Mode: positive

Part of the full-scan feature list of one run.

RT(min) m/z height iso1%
0.68 288.962 6.0e3 -
0.68 125.516 5.4e3 -
0.68 269.529 5.1e3 -
0.68 202.517 4.7e3 -
0.68 296.029 3.8e3 -
0.68 320.944 3.7e3 -
0.68 136.014 3.0e4 -
0.68 250.025 7.2e3 -
0.68 255.006 6.9e3 -
0.68 343.024 4.3e3 -
0.68 167.996 3.7e3 -
0.68 116.510 3.6e3 -
0.69 154.041 2.4e4 -
0.69 130.049 1.7e4 -
0.69 316.101 7.3e3 -
0.69 334.114 6.9e3 -
0.69 290.135 6.6e3 -
0.69 223.029 6.1e3 19
0.69 374.104 4.3e3 -
0.69 343.016 3.8e3 -
0.69 320.029 3.6e3 -
0.70 241.156 9.9e3 -
0.70 232.013 8.0e3 -
0.70 390.070 6.0e3 15
0.70 223.032 5.9e3 19
0.70 172.014 4.4e3 -
0.73 156.041 6.9e3 13
0.73 218.977 5.0e3 -
0.74 298.039 6.4e3 -
0.74 227.066 3.6e3 -
0.74 128.951 1.6e4 -
0.74 255.945 4.6e3 -
0.75 203.035 5.2e3 -
0.76 141.958 2.8e4 -
0.76 248.149 1.4e4 14
0.76 255.942 4.7e3 -
0.76 220.023 3.4e3 -
0.77 279.092 5.5e3 -
0.78 118.122 5.3e3 -
0.78 257.975 3.6e3 -
0.81 218.977 4.7e3 -
0.82 181.025 7.0e3 -
0.82 364.060 6.6e3 -
0.82 397.004 3.5e3 -
0.83 171.534 3.1e4 12
0.83 346.019 1.4e4 -
0.83 203.007 1.3e4 -
0.83 412.981 5.9e3 -
0.84 364.065 7.3e3 -
0.84 292.031 3.6e3 -
0.84 162.529 2.1e4 14
0.84 313.051 2.1e4 21
0.84 405.057 1.1e4 27
0.84 380.996 9.8e3 -
0.84 180.539 6.1e3 -
0.84 133.048 4.3e3 -
0.84 332.010 3.8e3 -
0.84 395.049 3.4e3 -
0.85 264.051 2.1e4 21
0.85 192.007 1.2e4 -
0.85 347.038 1.1e4 -
0.85 210.019 1.1e4 -
0.85 196.986 8.5e3 -
0.85 573.099 7.5e3 27
0.85 151.022 5.0e3 -
0.85 386.085 4.7e3 30
0.85 213.511 4.4e3 -
0.85 527.092 4.2e3 -
0.85 251.084 4.0e3 -
0.85 590.091 4.0e3 -
0.85 399.003 3.8e3 20
0.85 283.024 1.1e4 -
0.85 388.067 4.4e3 -
0.85 345.000 3.5e3 -
0.86 464.097 8.6e3 20
0.87 95.049 2.2e4 6
0.87 204.062 5.6e3 -
0.87 301.075 3.4e3 26
0.87 91.054 1.9e4 8
0.87 121.064 5.0e3 -
0.87 241.153 4.6e3 -
0.88 266.033 1.9e4 -
0.88 317.998 4.5e3 -
0.88 220.026 4.5e3 -
0.90 322.077 4.2e3 -
0.92 344.057 5.1e3 -
0.92 257.979 4.2e3 -
0.92 189.522 3.6e3 -
0.92 360.025 5.1e3 -
0.92 180.515 3.8e3 -
0.93 132.101 1.5e4 8
0.93 216.053 1.4e4 8
0.93 86.096 1.3e4 -
0.94 248.149 9.7e3 -
0.95 236.995 3.6e3 -
0.96 241.156 5.4e3 -
0.97 255.945 5.6e3 -
0.97 218.977 3.8e3 -
0.97 220.023 4.6e3 -
0.98 176.037 1.5e4 10
0.98 267.056 8.9e3 -
1.00 347.148 7.0e3 -
1.00 432.238 4.3e3 -
1.00 399.111 4.0e3 -
1.00 232.030 3.4e3 -
1.01 86.096 2.4e4 6
1.01 301.142 7.0e3 -
1.01 300.006 5.9e3 -
1.01 319.152 5.8e3 16
1.01 234.065 5.7e3 -
1.01 275.090 4.9e3 -
1.01 200.077 4.7e3 -
1.02 88.953 2.9e4 -
1.02 77.038 1.5e4 -
1.02 318.879 1.3e4 -
1.02 194.156 1.2e4 -
1.02 88.022 1.1e4 -
1.02 350.834 1.1e4 -
1.02 231.909 1.0e4 -
1.02 91.054 9.6e3 -
1.02 280.097 8.8e3 -
1.02 259.994 8.2e3 -
1.02 101.949 4.3e3 -
1.02 199.188 3.5e3 -
1.02 77.043 3.5e3 -
1.03 279.092 7.0e3 -
1.03 170.065 6.9e3 -
1.03 267.059 6.1e3 -
1.03 615.157 3.5e3 -
1.04 385.128 1.5e4 19
1.04 635.137 4.0e3 31
1.04 327.054 8.9e3 22
1.04 651.106 8.5e3 25
1.04 136.061 5.2e3 -
1.04 353.017 3.7e3 -
1.05 613.159 3.1e4 21
1.05 337.041 7.0e3 41
1.05 318.071 7.0e3 45
1.05 217.707 3.8e3 -
1.05 345.029 2.2e4 27
1.05 484.116 1.8e4 18
1.05 318.066 7.9e3 40
1.05 130.050 6.8e3 -
1.05 355.074 6.4e3 -
1.05 298.571 5.8e3 30
1.05 538.125 4.0e3 25
1.05 319.067 3.4e3 -
1.06 346.027 3.5e3 25
1.11 218.977 4.3e3 -
1.11 184.001 4.7e3 -
1.11 112.006 4.3e3 -
1.11 236.995 3.5e3 -
1.12 159.968 9.8e3 -
1.12 139.986 4.9e3 -
1.13 130.966 1.3e4 -
1.14 255.942 7.0e3 -
1.14 239.966 3.6e3 -
1.14 218.974 4.2e3 -
1.16 158.961 6.6e3 -
1.17 195.963 5.3e3 -
1.18 257.975 5.7e3 -
1.19 236.995 3.9e3 -
1.19 218.151 9.6e3 -
1.19 165.046 6.9e3 -
1.20 316.052 5.9e3 27
1.22 236.999 3.6e3 -
1.22 185.559 3.5e3 -
1.23 257.975 5.8e3 -
1.23 218.974 4.5e3 -
1.23 239.962 3.7e3 -
1.23 184.005 4.6e3 -
1.27 119.035 4.9e3 -
1.27 223.029 3.7e3 -
1.29 223.032 4.0e3 -
1.29 348.069 2.8e4 11
1.29 182.985 3.5e3 -
1.29 137.969 3.4e3 -
1.30 255.942 7.7e3 -
1.30 220.023 5.5e3 -
1.30 126.990 4.2e3 -
1.30 236.999 4.0e3 -
1.31 255.010 3.7e3 -
1.33 218.151 1.1e4 -
1.33 231.904 4.6e3 -
1.35 255.945 8.3e3 -
1.35 257.979 5.8e3 -
1.36 236.070 2.8e4 -
1.36 255.010 3.4e3 -
1.37 110.008 2.8e4 -
1.37 185.113 5.5e3 -
1.38 257.975 5.6e3 -
1.39 239.966 3.5e3 -
1.40 241.979 3.6e3 -
1.40 126.994 3.4e3 -
1.40 218.974 4.1e3 -
1.41 279.092 5.3e3 -
1.42 231.904 4.7e3 -
1.42 322.054 5.5e3 -
1.42 186.052 3.6e3 -
1.46 306.081 2.1e4 -
1.46 285.103 3.4e3 -
1.47 216.017 5.4e3 -
1.47 368.048 4.9e3 -
1.48 574.161 2.6e4 21
1.48 284.099 2.5e4 -
1.48 269.089 1.2e4 -
1.48 237.989 9.1e3 -
1.48 135.030 8.0e3 -
1.48 483.000 7.2e3 -
1.48 369.012 4.9e3 -
1.48 288.063 3.4e3 -
1.48 239.006 3.4e3 -
1.48 621.120 1.3e4 36
1.48 222.040 8.8e3 21
1.48 205.021 7.4e3 25
1.48 357.037 3.4e3 -
1.49 119.035 2.0e4 -
1.49 638.109 1.4e4 21
1.49 154.022 9.8e3 13
1.49 229.155 9.7e3 -
1.49 370.029 9.3e3 -
1.49 429.067 9.0e3 -
1.49 482.995 8.0e3 -
1.49 673.082 4.0e3 -
1.49 429.606 3.7e3 49
1.49 499.986 3.7e3 -
1.49 556.143 3.7e3 55
1.49 423.014 3.6e3 -
1.49 371.050 2.1e4 17
1.49 193.003 1.3e4 -
1.49 422.102 1.2e4 39
1.49 412.076 1.0e4 -
1.49 388.040 7.5e3 -
1.49 337.062 7.0e3 -
1.49 356.076 3.5e3 -
1.49 355.069 3.5e3 -
1.50 159.027 2.0e4 -
1.50 234.028 3.7e3 -
1.52 88.952 2.2e4 -
1.52 141.002 2.2e4 -
1.52 285.102 1.6e4 -
1.52 198.940 1.5e4 -
1.52 600.092 1.5e4 -
1.52 77.038 1.3e4 -
1.52 88.022 1.3e4 -
1.52 318.879 1.3e4 -
1.52 188.919 1.3e4 -
1.52 163.028 1.3e4 -
1.52 368.846 7.1e3 -
1.52 350.830 6.7e3 -
1.52 317.055 4.4e3 -
1.52 581.134 4.1e3 -
1.58 257.979 6.2e3 -
1.59 231.907 4.8e3 -
1.59 236.995 3.7e3 -
1.61 111.009 4.3e3 -
1.63 257.975 6.3e3 -
1.66 235.049 7.6e3 -
1.67 218.974 4.2e3 -
1.67 157.103 4.0e3 -
1.69 145.004 3.4e3 -
1.70 231.907 4.7e3 -
1.71 203.034 9.4e3 -
1.72 255.945 7.4e3 -
1.72 158.961 6.6e3 -
1.72 162.007 4.3e3 -
1.72 289.926 3.5e3 -
1.72 220.023 6.9e3 -
1.72 187.055 6.0e3 -
1.73 128.019 2.2e4 -
1.74 160.987 1.4e4 -
1.74 273.955 1.4e4 -
1.74 239.966 3.5e3 -
1.74 290.945 8.4e3 -
1.74 185.559 3.7e3 -
1.75 118.122 9.4e3 8
1.75 130.016 3.6e3 -
1.77 262.163 7.1e3 -
1.77 79.018 7.0e3 -
1.77 334.028 6.0e3 -
1.77 112.050 5.1e3 -
1.78 275.073 1.5e4 -
1.78 134.117 1.2e4 9
1.78 123.054 9.6e3 -
1.78 293.072 5.8e3 16
1.78 145.002 3.8e3 -
1.78 236.999 3.6e3 -
1.78 159.028 7.1e3 -
1.78 145.004 3.6e3 -
1.79 350.663 4.8e3 -
1.79 218.974 4.4e3 -
1.80 126.990 3.9e3 -
1.80 350.657 6.0e3 31
1.82 274.965 3.4e3 -
1.82 385.225 3.8e3 46
1.83 290.944 7.9e3 -
1.83 246.206 3.5e3 -
1.83 192.067 4.6e3 -
1.83 470.575 3.5e3 47
1.84 192.063 4.3e3 -
1.84 239.966 3.6e3 -
1.85 167.012 9.4e3 -
1.85 231.907 4.4e3 -
1.85 165.046 7.0e3 -
1.85 126.994 3.6e3 -
1.86 184.003 7.1e3 -
1.87 327.059 2.5e4 23
1.87 334.521 1.6e4 -
1.87 668.028 1.2e4 -
1.87 338.049 9.6e3 -
1.87 247.167 3.5e3 22
1.87 630.084 3.2e4 19
1.87 542.067 2.9e4 16
1.87 355.039 2.7e4 22
1.87 653.110 1.8e4 21
1.87 278.071 9.5e3 27
1.87 388.012 8.0e3 31
1.87 263.354 7.5e3 -
1.87 397.015 6.9e3 28
1.87 330.056 5.6e3 -
1.87 652.066 5.4e3 -
1.87 691.060 5.4e3 -
1.87 383.011 5.0e3 -
1.87 124.086 3.7e3 -
1.87 374.010 3.6e3 -
1.87 257.351 3.5e3 -
1.88 112.050 3.0e4 -
1.88 556.003 7.9e3 -
1.88 574.127 4.8e3 -
1.88 324.058 4.5e3 -
1.88 306.542 4.0e3 -
1.88 354.030 2.6e4 22
1.88 669.106 2.1e4 20
1.88 550.119 1.5e4 19
1.88 294.538 8.6e3 -
1.88 335.055 7.3e3 30
1.88 518.054 6.5e3 21
1.88 153.041 4.2e3 -
1.88 405.012 3.5e3 -
1.89 479.583 3.0e4 37
1.89 498.557 1.6e4 42
1.89 550.114 1.2e4 24
1.89 363.034 5.4e3 -
1.89 490.570 5.3e3 42
1.89 462.005 4.8e3 -
1.89 487.577 6.1e3 38
1.89 517.525 5.9e3 -
1.90 263.068 1.1e4 -
1.90 487.037 7.7e3 -
1.90 254.161 6.0e3 -
1.90 468.071 5.8e3 35
1.90 738.368 4.2e3 41
1.90 506.551 4.1e3 41
1.90 654.096 1.0e4 25
1.90 188.068 9.4e3 -
1.90 333.991 7.0e3 -
1.90 302.000 6.1e3 -
1.90 487.044 6.0e3 -
1.90 468.065 5.7e3 36
1.90 210.051 4.4e3 -
1.91 118.064 2.9e4 -
1.91 120.336 2.8e4 -
1.91 149.060 2.3e4 11
1.91 102.046 1.4e4 -
1.91 369.110 1.3e4 -
1.91 91.054 1.3e4 -
1.91 267.029 1.2e4 -
1.91 119.073 1.0e4 -
1.91 310.176 8.6e3 18
1.91 93.069 8.5e3 -
1.91 204.032 7.0e3 -
1.91 77.038 6.9e3 -
1.91 234.059 6.1e3 -
1.91 339.066 5.7e3 -
1.91 247.128 4.7e3 -
1.91 245.061 4.3e3 -
1.91 453.065 3.9e3 -
1.91 117.057 3.5e3 -
1.91 279.092 8.0e3 -
1.91 510.565 3.9e3 -
1.91 466.568 3.5e3 52
1.92 439.598 1.0e4 -
1.92 458.572 6.4e3 -
1.92 589.139 1.7e4 24
1.92 476.036 6.1e3 -
1.92 447.058 5.0e3 -
1.92 611.584 4.1e3 -
1.93 306.050 1.7e4 23
1.93 573.143 1.5e4 -
1.93 462.103 1.2e4 19
1.93 314.047 7.8e3 27
1.93 315.054 5.3e3 28
1.93 287.076 4.3e3 -
1.93 593.109 4.1e3 49
1.93 657.401 3.9e3 81
1.93 367.149 2.1e4 17
1.93 329.205 1.4e4 25
1.93 298.114 1.3e4 -
1.93 438.604 9.5e3 84
1.93 600.606 5.4e3 46
